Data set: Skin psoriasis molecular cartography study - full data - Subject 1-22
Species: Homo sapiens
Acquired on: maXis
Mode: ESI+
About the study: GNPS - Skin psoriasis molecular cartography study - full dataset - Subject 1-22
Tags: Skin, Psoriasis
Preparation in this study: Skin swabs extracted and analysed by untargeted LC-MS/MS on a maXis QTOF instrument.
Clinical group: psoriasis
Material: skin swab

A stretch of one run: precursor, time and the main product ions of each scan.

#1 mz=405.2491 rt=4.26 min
387.2422 / 999; 245.1341 / 393; 388.2392 / 383; 185.0445 / 276; 227.1333 / 246; 97.1053 / 213; 171.1016 / 210; 285.1048 / 186; 246.1414 / 170; 324.0003 / 170; 312.9024 / 163; 365.0246 / 160; 146.0720 / 146; 258.0803 / 146; 217.1389 / 140; 293.0414 / 123; 369.2308 / 120; 265.1330 / 110

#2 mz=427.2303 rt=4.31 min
427.2351 / 999; 425.2567 / 130; 305.0871 / 112; 363.8833 / 103; 85.0668 / 100; 156.0749 / 91; 241.1039 / 88; 387.1622 / 84; 409.2334 / 79; 235.1843 / 77; 393.2616 / 77; 237.1071 / 72; 349.2080 / 72; 268.2045 / 65; 321.9297 / 65; 335.2009 / 65; 345.1197 / 65; 380.0970 / 60; 226.0954 / 58; 265.7696 / 49; 211.0971 / 47; 349.2533 / 32; 372.4585 / 32; 218.1414 / 30; 191.0657 / 26

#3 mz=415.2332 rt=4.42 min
415.2371 / 999; 333.1491 / 330; 275.1648 / 321; 228.1358 / 316; 157.1173 / 307; 413.2580 / 256; 190.1193 / 232; 123.0821 / 228; 280.1728 / 228; 387.1353 / 228; 397.2362 / 218; 189.1067 / 214; 413.2289 / 190; 285.0697 / 186; 290.0757 / 177; 211.0815 / 172; 365.1898 / 167; 294.1651 / 158; 393.8477 / 144; 396.2637 / 139; 362.1928 / 121; 379.2345 / 88

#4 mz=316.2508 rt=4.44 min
316.2483 / 999; 85.0296 / 172; 257.1732 / 146; 144.1098 / 141; 258.1845 / 126; 189.1083 / 114; 195.1381 / 101; 111.0775 / 97; 217.1124 / 82; 299.1769 / 64; 299.1298 / 49; 244.0670 / 47

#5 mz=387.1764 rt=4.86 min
105.0695 / 999; 387.1816 / 170; 121.0630 / 120; 122.0667 / 60; 281.1056 / 52

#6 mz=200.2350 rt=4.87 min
200.2369 / 999; 176.9935 / 124; 182.1001 / 68; 160.9687 / 67

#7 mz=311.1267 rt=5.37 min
311.1237 / 999; 142.9403 / 300; 295.2317 / 232; 268.2708 / 138; 271.2679 / 127; 149.0679 / 119; 287.1236 / 113; 293.1759 / 89

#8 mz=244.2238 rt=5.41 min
244.2249 / 999; 227.2021 / 134; 110.1018 / 29; 183.1730 / 20; 226.2270 / 17; 228.1296 / 14; 226.1812 / 12; 186.0047 / 11

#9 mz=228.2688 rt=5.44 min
228.2713 / 999; 186.0989 / 159; 189.1188 / 128; 167.1067 / 120; 211.1357 / 117; 186.9980 / 88

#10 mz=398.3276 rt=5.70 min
398.3273 / 999; 214.1006 / 128; 296.2997 / 110; 284.2446 / 97; 381.3047 / 87; 134.0818 / 86; 85.0263 / 84; 218.1421 / 74; 396.2944 / 74; 240.0062 / 70; 382.2643 / 70; 210.8544 / 66; 379.3163 / 58; 314.1375 / 57; 396.1527 / 55; 321.2426 / 53; 223.0627 / 52; 380.2718 / 52; 244.7582 / 29

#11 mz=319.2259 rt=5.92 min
319.2227 / 999; 296.0552 / 211; 301.2180 / 147; 129.0640 / 138; 149.0365 / 138; 167.1062 / 112; 295.2008 / 101; 188.1469 / 69

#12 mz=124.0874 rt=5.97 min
124.0859 / 999; 124.0387 / 204; 123.2494 / 110; 123.0902 / 65

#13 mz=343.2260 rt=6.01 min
343.2278 / 999; 191.0678 / 200; 123.0405 / 163; 88.0731 / 152; 205.1235 / 150; 145.0996 / 142; 143.0620 / 126; 269.1087 / 121; 341.3536 / 110; 325.2123 / 95; 200.1456 / 32

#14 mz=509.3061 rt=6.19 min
367.2844 / 999; 368.2870 / 335; 104.1093 / 133; 184.0754 / 133; 308.3111 / 51; 506.3582 / 51; 166.0631 / 50; 244.0511 / 47; 226.0463 / 43; 93.0695 / 42; 509.3038 / 41

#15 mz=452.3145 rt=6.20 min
452.3134 / 999; 280.2985 / 422; 298.3109 / 140; 385.1714 / 120; 264.1929 / 112; 135.1171 / 110; 281.3009 / 104; 378.2805 / 92; 247.1372 / 89; 289.1543 / 78; 348.9259 / 73; 251.0086 / 71; 434.3195 / 68; 405.2349 / 66; 142.0229 / 65; 279.3040 / 50; 281.1049 / 49; 435.2404 / 49; 293.8264 / 45; 201.1243 / 41; 211.0527 / 39; 348.9843 / 32; 301.2058 / 31; 442.3019 / 29

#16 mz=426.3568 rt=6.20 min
426.3564 / 999; 85.0257 / 106; 97.0648 / 53; 336.3263 / 45; 97.1060 / 39; 311.1832 / 38; 313.2756 / 34; 322.3077 / 33; 351.1776 / 31; 153.1256 / 29; 269.1762 / 27; 295.1446 / 25; 387.1211 / 24; 405.0486 / 23; 223.0828 / 22; 270.1719 / 22; 367.2687 / 21; 424.3087 / 14; 264.1377 / 10; 177.1317 / 10; 247.1914 / 8; 232.0823 / 7; 285.1308 / 7

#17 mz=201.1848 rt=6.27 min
145.0704 / 999; 164.9223 / 749; 131.1051 / 300

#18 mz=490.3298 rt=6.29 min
490.3291 / 999; 336.3292 / 249; 318.3163 / 215; 275.2719 / 146; 487.2910 / 144; 473.3181 / 140; 149.1369 / 125; 142.0299 / 113; 211.0435 / 111; 472.3101 / 104; 235.1407 / 92; 473.3468 / 86; 337.3291 / 79; 407.1766 / 79; 415.1895 / 73; 319.3213 / 71; 130.0714 / 69; 223.1371 / 67; 488.3378 / 61; 155.0068 / 59; 177.0474 / 42

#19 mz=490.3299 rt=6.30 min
490.3324 / 999; 336.3165 / 125; 318.3137 / 109; 337.3323 / 90; 123.1161 / 74; 487.3747 / 68; 319.3102 / 59; 173.0247 / 55; 193.1709 / 55; 256.0658 / 55; 231.2066 / 54; 229.2016 / 48; 416.2985 / 44; 275.2751 / 41; 416.0378 / 38; 163.0747 / 37; 263.9943 / 35; 476.2876 / 34; 201.0736 / 32; 283.2009 / 28; 472.3243 / 28; 439.2674 / 27; 389.2846 / 26; 473.3301 / 26; 198.0583 / 21; 488.3299 / 19; 373.7542 / 18; 269.0758 / 17

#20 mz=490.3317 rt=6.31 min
490.3344 / 999; 155.0114 / 227; 318.3159 / 197; 176.0796 / 194; 472.3324 / 188; 331.1996 / 167; 347.1828 / 164; 183.1057 / 155; 437.1691 / 137; 488.5475 / 137; 472.3136 / 128; 471.3181 / 122; 218.1296 / 119; 275.2767 / 107; 175.1431 / 101; 328.1695 / 95; 300.8028 / 89; 469.3032 / 89; 184.0700 / 83; 390.2880 / 81; 247.2259 / 69; 475.3030 / 48; 258.1790 / 42

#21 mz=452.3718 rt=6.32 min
452.3727 / 999; 280.3012 / 198; 121.1018 / 170; 140.0552 / 150; 226.1168 / 137; 224.1127 / 124; 437.2017 / 124; 403.1921 / 122; 245.0659 / 109; 267.1796 / 107; 298.3106 / 101; 436.1737 / 101; 262.9239 / 89; 447.0044 / 79; 211.0750 / 56; 310.3112 / 53

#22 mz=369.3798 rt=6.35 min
369.3841 / 999; 324.3251 / 352; 325.3305 / 44; 275.2040 / 27; 367.2683 / 26; 229.0795 / 24; 305.1861 / 24; 325.1864 / 19; 329.1303 / 19; 249.2614 / 17; 268.2013 / 17; 162.0087 / 17; 295.0883 / 17; 124.9387 / 16

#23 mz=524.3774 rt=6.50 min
184.0731 / 999; 104.1057 / 341; 443.3418 / 95; 185.0713 / 46

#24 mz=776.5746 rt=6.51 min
776.5698 / 999; 693.9940 / 515; 133.0879 / 228; 177.1096 / 190; 347.9887 / 179; 381.1982 / 137; 237.1677 / 130; 239.1474 / 122; 111.0835 / 117; 135.0988 / 117; 211.0842 / 117; 712.4353 / 117; 736.0566 / 113; 315.0771 / 106; 773.4653 / 106; 619.3506 / 104; 631.4289 / 104; 442.2790 / 102; 322.9299 / 99; 742.1226 / 99; 243.9474 / 97; 756.4285 / 95; 489.0869 / 93; 695.0065 / 93; 774.4749 / 93; 249.1430 / 91; 315.2284 / 91; 472.3171 / 91

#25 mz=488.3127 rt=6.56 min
488.3061 / 999; 445.2690 / 543; 176.9910 / 210; 446.2753 / 106; 133.0834 / 94; 195.0012 / 91; 365.3063 / 86; 109.1068 / 79; 255.1541 / 78; 446.2996 / 78; 461.2307 / 78; 345.1575 / 76; 468.2048 / 73; 486.3335 / 73; 278.1588 / 72; 280.0165 / 69; 442.1833 / 67; 197.0760 / 66; 161.0948 / 61; 167.0460 / 61; 385.2247 / 60; 427.2775 / 60; 177.9895 / 55; 337.2480 / 52; 347.2848 / 52; 455.3618 / 51; 408.2929 / 42; 471.3430 / 40

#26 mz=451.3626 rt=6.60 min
177.1097 / 999; 451.3577 / 999; 257.2456 / 559; 283.1792 / 340; 133.0828 / 328; 375.3276 / 328; 239.1452 / 235; 258.2521 / 222; 100.0493 / 196; 195.1178 / 190; 301.2692 / 190; 387.0990 / 183; 261.2656 / 177; 221.1293 / 173; 182.1165 / 161; 284.1646 / 154; 407.3542 / 151; 399.3322 / 141; 168.0322 / 138; 179.1225 / 129; 414.2308 / 129; 320.2133 / 109; 383.2475 / 109; 387.2279 / 109; 432.3447 / 103; 449.2787 / 103; 95.0800 / 100; 395.2969 / 100

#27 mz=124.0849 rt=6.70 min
124.0873 / 999; 124.0371 / 210; 123.0877 / 77; 123.0535 / 46

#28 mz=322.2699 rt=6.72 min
322.2679 / 999; 320.1678 / 150; 270.0868 / 126; 249.0727 / 107; 161.0976 / 70; 95.0865 / 35

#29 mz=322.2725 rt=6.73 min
322.2708 / 999; 93.0676 / 68; 307.2022 / 60; 302.2068 / 48; 211.2096 / 46; 313.1975 / 38; 268.9085 / 17; 300.8905 / 17

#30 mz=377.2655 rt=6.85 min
377.2622 / 999; 195.1150 / 107; 151.0946 / 90; 269.0434 / 74; 277.1165 / 72
